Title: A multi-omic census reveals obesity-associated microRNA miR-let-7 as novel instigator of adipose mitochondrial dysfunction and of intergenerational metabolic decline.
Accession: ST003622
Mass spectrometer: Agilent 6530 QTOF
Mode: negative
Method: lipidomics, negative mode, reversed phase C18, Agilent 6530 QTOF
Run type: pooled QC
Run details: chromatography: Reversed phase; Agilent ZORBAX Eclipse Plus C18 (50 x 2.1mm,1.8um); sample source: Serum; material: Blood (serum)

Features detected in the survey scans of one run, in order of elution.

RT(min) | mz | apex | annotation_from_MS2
0.80 | 807.509 | 1.0e4 |
0.80 | 783.465 | 4.5e3 |
0.80 | 584.322 | 4.3e3 |
0.81 | 325.184 | 4.7e3 |
0.81 | 241.182 | 1.2e4 |
0.81 | 248.961 | 6.0e3 |
0.81 | 68.996 | 3.9e3 |
0.81 | 277.181 | 2.4e3 |
0.82 | 526.313 | 3.1e3 |
0.82 | 625.162 | 2.4e3 |
0.82 | 739.438 | 5.7e3 |
0.82 | 323.184 | 4.0e3 |
0.82 | 572.321 | 2.8e3 |
0.82 | 233.154 | 2.5e3 |
0.82 | 225.002 | 2.1e3 |
0.83 | 763.483 | 1.2e4 |
0.85 | 1162.182 | 2.0e3 |
0.86 | 695.412 | 4.8e3 |
0.86 | 1040.037 | 4.2e3 |
0.86 | 1033.987 | 1.5e5 |
0.86 | 1062.017 | 9.6e3 |
0.86 | 981.621 | 8.2e3 |
0.86 | 994.028 | 2.6e3 |
0.87 | 980.016 | 5.7e6 |
0.87 | 981.260 | 1.1e5 |
0.87 | 955.970 | 8.6e4 |
0.87 | 983.010 | 5.7e4 |
0.87 | 805.984 | 3.9e4 |
0.87 | 965.999 | 3.6e4 |
0.87 | 719.456 | 1.2e4 |
0.87 | 1010.025 | 6.6e3 |
0.87 | 1079.976 | 6.5e3 |
0.87 | 996.010 | 2.2e3 |
0.87 | 171.138 | 5.9e3 |
0.87 | 576.328 | 3.4e3 |
0.87 | 600.332 | 2.1e3 |
0.92 | 552.329 | 1.9e4 |
0.92 | 675.428 | 9.3e3 |
0.92 | 651.385 | 4.8e3 |
0.92 | 143.992 | 3.3e3 |
0.92 | 463.011 | 3.2e3 |
0.96 | 194.989 | 9.5e3 |
0.96 | 631.400 | 7.8e3 |
0.96 | 89.025 | 4.4e3 |
0.96 | 201.037 | 4.1e3 |
0.99 | 171.027 | 1.9e4 |
0.99 | 127.001 | 5.9e3 |
0.99 | 297.243 | 3.8e3 |
0.99 | 179.056 | 2.2e3 |
1.04 | 578.346 | 2.1e5 |
1.04 | 602.345 | 7.7e4 |
1.04 | 626.345 | 2.8e4 |
1.04 | 587.363 | 9.6e3 |
1.04 | 660.349 | 9.3e3 |
1.04 | 1097.676 | 6.2e3 |
1.04 | 1121.676 | 4.0e3 |
1.04 | 684.349 | 3.9e3 |
1.04 | 736.336 | 2.7e3 |
1.04 | 504.308 | 2.5e3 |
1.04 | 265.148 | 2.3e3 |
1.10 | 524.278 | 2.3e4 |
1.10 | 476.278 | 1.9e4 |
1.10 | 543.334 | 1.4e4 |
1.10 | 197.154 | 6.9e3 |
1.10 | 216.936 | 2.1e3 |
1.15 | 499.308 | 2.4e4 |
1.15 | 445.199 | 8.6e3 |
1.15 | 498.311 | 5.7e3 |
1.15 | 485.287 | 3.1e3 |
1.15 | 305.213 | 2.2e3 |
1.20 | 554.346 | 4.2e5 |
1.20 | 455.282 | 2.4e4 |
1.20 | 636.348 | 1.5e4 |
1.20 | 223.170 | 8.7e3 |
1.20 | 480.308 | 5.2e3 |
1.20 | 712.343 | 5.0e3 |
1.20 | 234.976 | 2.4e3 |
1.25 | 452.278 | 2.6e4 |
1.25 | 534.282 | 3.4e3 |
1.25 | 235.169 | 2.3e3 |
1.31 | 411.256 | 9.8e3 |
1.31 | 628.360 | 2.0e3 |
1.34 | 199.170 | 1.1e4 |
1.34 | 239.060 | 9.1e3 |
1.34 | 662.364 | 9.0e3 |
1.34 | 1101.707 | 3.7e3 |
1.34 | 281.173 | 2.8e3 |
1.34 | 59.077 | 2.7e3 |
1.34 | 216.934 | 2.3e3 |
1.35 | 580.362 | 1.5e5 |
1.35 | 253.217 | 2.1e3 |
1.35 | 568.341 | 2.5e3 |
1.35 | 506.324 | 2.0e3 |
1.35 | 738.351 | 3.0e3 |
1.35 | 581.561 | 2.1e3 |
1.36 | 744.369 | 2.4e3 |
1.37 | 237.186 | 2.4e4 |
1.37 | 299.258 | 2.3e3 |
1.37 | 489.277 | 8.9e3 |
1.37 | 319.191 | 5.4e3 |
1.40 | 498.289 | 2.6e3 |
1.40 | 271.228 | 2.3e3 |
1.42 | 478.293 | 6.1e3 | LPE 18:1, C23H46NO7P [M-H]-
1.46 | 540.366 | 2.1e3 |
1.47 | 568.359 | 5.3e3 |
1.52 | 473.282 | 7.5e3 |
1.53 | 59.077 | 2.5e3 |
1.54 | 226.189 | 2.5e3 |
1.55 | 606.376 | 2.8e3 |
1.56 | 218.007 | 2.1e3 |
1.62 | 249.186 | 5.3e3 |
1.63 | 307.189 | 3.1e3 |
1.64 | 225.186 | 1.5e4 |
1.64 | 489.277 | 7.4e3 |
1.64 | 59.077 | 2.5e3 |
1.64 | 156.993 | 3.1e3 |
1.73 | 100.934 | 3.2e3 |
1.74 | 341.269 | 2.4e3 |
1.75 | 158.975 | 5.9e3 |
1.83 | 156.995 | 2.8e3 |
1.84 | 1105.739 | 7.1e3 |
1.84 | 665.384 | 4.9e3 |
1.84 | 746.383 | 3.6e3 |
1.84 | 585.381 | 2.8e3 |
1.85 | 582.378 | 2.1e5 |
1.85 | 1106.743 | 4.1e3 |
1.85 | 740.366 | 3.8e3 |
1.86 | 413.290 | 8.6e3 |
1.87 | 664.380 | 1.3e4 |
1.87 | 508.340 | 3.5e3 |
1.87 | 446.202 | 2.3e3 |
1.87 | 216.935 | 2.2e3 |
1.88 | 89.025 | 2.2e3 |
1.89 | 156.996 | 2.6e3 |
1.89 | 201.035 | 3.6e3 |
1.89 | 251.202 | 5.4e3 |
1.96 | 480.309 | 1.3e4 |
1.98 | 562.312 | 2.1e3 |
2.01 | 499.171 | 2.4e3 |
2.02 | 59.077 | 2.4e3 |
2.04 | 156.995 | 2.4e3 |
2.05 | 608.392 | 4.2e3 |
2.06 | 980.016 | 1.6e5 |
2.06 | 119.036 | 9.4e4 |
2.06 | 248.961 | 3.8e3 |
2.08 | 239.060 | 4.6e3 |
2.09 | 313.079 | 2.9e3 |
2.11 | 227.202 | 6.9e4 |
2.11 | 309.204 | 1.2e4 |
2.12 | 391.208 | 3.9e3 |
2.13 | 119.125 | 3.9e3 |
2.21 | 309.197 | 2.5e3 |
2.28 | 389.290 | 2.7e3 |
2.28 | 277.217 | 4.0e4 |
2.30 | 359.220 | 5.9e3 |
2.31 | 59.077 | 2.1e3 |
2.32 | 156.992 | 3.4e3 |
2.35 | 301.217 | 5.4e3 |
2.38 | 596.392 | 2.4e3 |
2.38 | 218.007 | 2.3e3 |
2.40 | 293.176 | 2.0e3 |
2.41 | 335.220 | 5.5e4 |
2.41 | 499.223 | 5.9e3 |
2.41 | 611.424 | 3.9e3 |
2.41 | 254.350 | 3.5e3 |
2.41 | 693.427 | 2.0e3 |
2.42 | 253.218 | 3.8e5 |
2.42 | 417.223 | 1.6e4 |
2.42 | 529.422 | 5.1e3 |
2.42 | 411.206 | 3.1e3 |
2.42 | 493.209 | 2.4e3 |
2.42 | 581.228 | 2.0e3 |
2.42 | 338.198 | 2.0e3 |
2.47 | 465.304 | 6.2e4 |
2.47 | 389.194 | 2.4e3 |
2.48 | 547.306 | 8.9e3 |
2.48 | 415.305 | 7.2e3 |
2.56 | 59.077 | 2.1e3 |
2.63 | 467.317 | 2.8e3 |
2.64 | 241.217 | 8.6e3 |
2.65 | 353.201 | 2.0e3 |
2.65 | 421.157 | 2.1e3 |
2.68 | 479.320 | 2.4e3 |
2.69 | 695.311 | 5.0e3 |
2.75 | 293.178 | 2.1e3 |
2.76 | 415.208 | 3.2e3 |
2.77 | 279.234 | 6.4e5 |
2.77 | 361.236 | 9.0e4 |
2.77 | 327.233 | 8.1e4 |
2.77 | 736.518 | 5.6e4 |
2.77 | 443.239 | 2.5e4 |
2.77 | 409.236 | 1.6e4 |
2.77 | 581.454 | 1.2e4 |
2.77 | 663.458 | 9.6e3 |
2.77 | 525.242 | 7.7e3 |
2.77 | 629.453 | 4.9e3 |
2.77 | 818.521 | 3.9e3 |
2.77 | 745.460 | 3.8e3 |
2.77 | 491.238 | 3.7e3 |
2.77 | 519.224 | 3.2e3 |
2.77 | 437.222 | 3.2e3 |
2.77 | 739.517 | 2.8e3 |
2.77 | 364.214 | 2.5e3 |
2.77 | 607.245 | 2.5e3 |
2.83 | 303.233 | 1.5e5 |
2.83 | 385.236 | 2.4e4 |
2.83 | 467.239 | 5.5e3 |
2.83 | 610.406 | 5.3e3 |
2.88 | 267.233 | 1.1e4 |
2.88 | 762.534 | 3.7e3 |
2.92 | 313.078 | 7.1e3 |
2.96 | 339.233 | 1.9e4 |
2.97 | 605.405 | 3.3e3 |
2.97 | 489.277 | 2.7e3 |
3.01 | 255.234 | 7.5e5 |
3.01 | 337.236 | 1.3e5 |
3.01 | 419.239 | 4.5e4 |
3.01 | 329.248 | 1.5e4 |
3.01 | 615.457 | 1.4e4 |
3.01 | 501.242 | 1.4e4 |
3.01 | 533.454 | 1.3e4 |
3.01 | 697.459 | 7.2e3 |
3.01 | 413.222 | 6.1e3 |
3.01 | 583.245 | 5.2e3 |
3.01 | 495.225 | 5.1e3 |
3.01 | 353.209 | 3.8e3 |
3.01 | 779.463 | 3.7e3 |
3.01 | 577.228 | 3.4e3 |
3.01 | 391.207 | 3.2e3 |
3.01 | 691.443 | 3.0e3 |
3.01 | 411.251 | 2.7e3 |
3.01 | 773.448 | 2.4e3 |
3.01 | 659.231 | 2.3e3 |
3.01 | 367.247 | 2.2e3 |
3.01 | 435.212 | 2.1e3 |
3.11 | 305.248 | 1.5e4 |
3.11 | 387.251 | 2.5e3 |
3.11 | 537.379 | 3.3e3 |
3.11 | 417.320 | 2.4e3 |
3.12 | 59.077 | 2.1e3 |
3.13 | 293.178 | 2.3e3 |
3.14 | 156.992 | 3.2e3 |
3.15 | 590.445 | 7.3e3 |
3.15 | 588.429 | 2.9e3 |
3.17 | 411.252 | 3.9e3 |
3.18 | 329.249 | 1.7e4 |
3.18 | 349.236 | 2.0e3 |
3.18 | 609.260 | 4.5e3 |
3.18 | 393.262 | 2.6e3 |
3.18 | 685.246 | 2.3e3 |
3.18 | 339.212 | 2.0e3 |
3.22 | 281.250 | 1.3e6 |
3.22 | 363.252 | 2.0e5 |
3.22 | 445.254 | 5.5e4 |
3.22 | 585.486 | 3.4e4 |
3.22 | 667.489 | 2.9e4 |
3.22 | 527.258 | 1.6e4 |
3.22 | 749.492 | 1.1e4 |
3.22 | 439.237 | 6.9e3 |
3.22 | 521.240 | 5.5e3 |
3.22 | 379.228 | 5.3e3 |
3.22 | 417.223 | 5.0e3 |
3.22 | 831.497 | 4.2e3 |
3.22 | 366.230 | 4.0e3 |
3.22 | 743.473 | 3.8e3 |
3.22 | 603.244 | 3.6e3 |
3.22 | 971.726 | 3.3e3 |
3.22 | 825.477 | 3.0e3 |
3.22 | 889.725 | 2.9e3 |
3.22 | 907.481 | 2.2e3 |
3.22 | 661.469 | 2.2e3 |
3.22 | 499.224 | 2.1e3 |
3.22 | 461.230 | 2.1e3 |
3.32 | 764.549 | 2.0e4 |
3.37 | 560.434 | 2.1e4 |
3.37 | 331.264 | 1.7e4 |
3.37 | 269.249 | 9.8e3 |
3.37 | 572.433 | 2.6e3 |
3.38 | 413.269 | 3.3e3 |
3.42 | 602.445 | 1.1e4 | C33H64NO6S-
3.43 | 591.440 | 2.4e3 |
3.43 | 604.460 | 3.0e4 |
3.43 | 307.264 | 1.6e4 |
3.48 | 313.079 | 2.4e3 |
3.50 | 776.498 | 3.2e3 |
3.51 | 156.993 | 2.8e3 |
3.54 | 574.451 | 1.5e5 |
3.54 | 656.453 | 5.1e3 |
3.55 | 295.264 | 4.6e3 |
3.55 | 575.644 | 2.4e3 |
3.58 | 616.460 | 1.2e4 |
3.58 | 586.451 | 5.3e3 |
3.62 | 618.476 | 3.8e4 |
3.65 | 604.460 | 7.4e3 |
3.69 | 218.007 | 2.0e3 |
3.72 | 365.267 | 3.9e4 |
3.72 | 447.270 | 1.3e4 |
3.72 | 529.274 | 5.7e3 |
3.72 | 284.403 | 2.7e3 |
3.72 | 671.519 | 2.5e3 |
3.72 | 611.277 | 2.5e3 |
3.73 | 283.265 | 2.7e5 |
3.73 | 589.516 | 3.1e3 |
3.73 | 441.253 | 2.1e3 |
3.73 | 419.239 | 2.1e3 |
3.75 | 369.301 | 1.5e4 |
3.76 | 451.305 | 3.1e3 |
3.77 | 425.304 | 2.2e3 |
3.78 | 397.299 | 3.0e3 |
3.78 | 279.233 | 2.2e3 |
3.85 | 600.466 | 3.7e3 |
3.85 | 588.466 | 1.1e5 |
3.85 | 670.469 | 3.4e3 |
3.85 | 309.280 | 4.3e4 |
3.85 | 391.283 | 6.1e3 |
3.85 | 473.285 | 2.2e3 |
3.90 | 521.384 | 1.2e4 |
3.90 | 630.476 | 3.4e3 |
3.91 | 603.387 | 3.9e3 |
3.93 | 632.492 | 1.2e4 |
3.96 | 120.039 | 5.8e3 |
3.96 | 201.035 | 3.2e3 |
3.98 | 239.063 | 4.2e3 |
3.98 | 641.409 | 5.2e3 |
4.02 | 156.992 | 3.5e3 |
4.02 | 733.549 | 3.4e3 |
4.04 | 614.481 | 4.1e3 |
4.04 | 469.029 | 2.3e3 |
4.06 | 297.279 | 2.6e3 |
4.08 | 833.518 | 3.0e4 |
4.08 | 915.522 | 2.6e3 |
4.13 | 881.518 | 9.5e3 |
4.13 | 1021.524 | 2.2e3 |
4.14 | 857.519 | 1.1e5 |
4.14 | 939.521 | 6.9e3 |
4.17 | 602.481 | 3.5e4 |
4.19 | 759.564 | 1.8e4 |
4.19 | 841.568 | 3.0e3 |
4.20 | 861.540 | 3.1e3 |
4.21 | 859.530 | 2.0e4 |
4.22 | 887.618 | 4.9e3 |
4.22 | 860.536 | 9.0e3 |
4.26 | 745.501 | 4.9e3 |
4.26 | 965.537 | 3.8e3 |
4.27 | 883.534 | 5.6e4 |
4.28 | 119.125 | 2.1e3 |
4.30 | 747.564 | 7.0e3 |
4.32 | 1063.687 | 2.3e3 |
4.35 | 465.308 | 3.5e3 |
4.38 | 835.534 | 8.8e3 |
4.38 | 616.496 | 2.8e3 |
4.39 | 143.992 | 2.7e3 |
4.39 | 871.533 | 7.7e3 |
4.40 | 159.977 | 2.3e3 |
4.40 | 700.535 | 2.8e3 |
4.40 | 100.934 | 5.9e3 |
4.41 | 872.537 | 3.7e3 |
4.43 | 119.125 | 2.0e3 |
4.45 | 311.295 | 6.8e3 |
4.46 | 732.562 | 3.3e4 |
4.46 | 768.538 | 5.3e3 |
4.46 | 814.564 | 3.6e3 |
4.46 | 846.555 | 3.2e3 |
4.48 | 387.026 | 4.6e3 |
4.50 | 313.078 | 3.5e3 |
4.53 | 446.375 | 7.2e3 |
4.53 | 788.543 | 5.5e3 |
4.53 | 239.059 | 3.4e3 |
4.53 | 1426.841 | 2.2e3 |
4.53 | 239.092 | 2.1e3 |
4.53 | 469.029 | 2.1e3 |
4.55 | 305.023 | 9.9e3 |
4.55 | 337.310 | 5.6e3 |
4.55 | 445.368 | 3.7e3 |
4.55 | 519.369 | 3.2e3 |
4.57 | 761.581 | 6.0e4 |
4.57 | 843.583 | 7.0e3 |
4.57 | 747.520 | 5.1e3 | PG 34:1, C40H77O10P [M-H]-
4.57 | 925.590 | 2.5e3 |
4.57 | 687.541 | 2.4e3 |
4.57 | 1452.856 | 2.0e3 |
4.62 | 861.550 | 7.4e4 |
4.62 | 627.499 | 5.9e4 |
4.62 | 537.378 | 8.2e3 |
4.62 | 709.502 | 3.2e3 |
4.67 | 885.551 | 1.0e6 |
4.67 | 885.781 | 8.7e4 |
4.67 | 909.550 | 2.1e4 |
4.67 | 967.553 | 1.6e4 |
4.67 | 1049.555 | 3.6e3 |
4.67 | 830.559 | 2.7e3 |
4.69 | 629.513 | 1.7e4 |
4.71 | 814.559 | 1.7e4 |
4.71 | 828.544 | 4.7e3 |
4.71 | 750.529 | 3.0e3 |
4.71 | 804.582 | 2.4e3 |
4.71 | 653.514 | 2.0e3 |
4.72 | 714.551 | 2.4e4 |
4.72 | 915.599 | 3.3e3 |
4.74 | 896.563 | 2.8e3 |
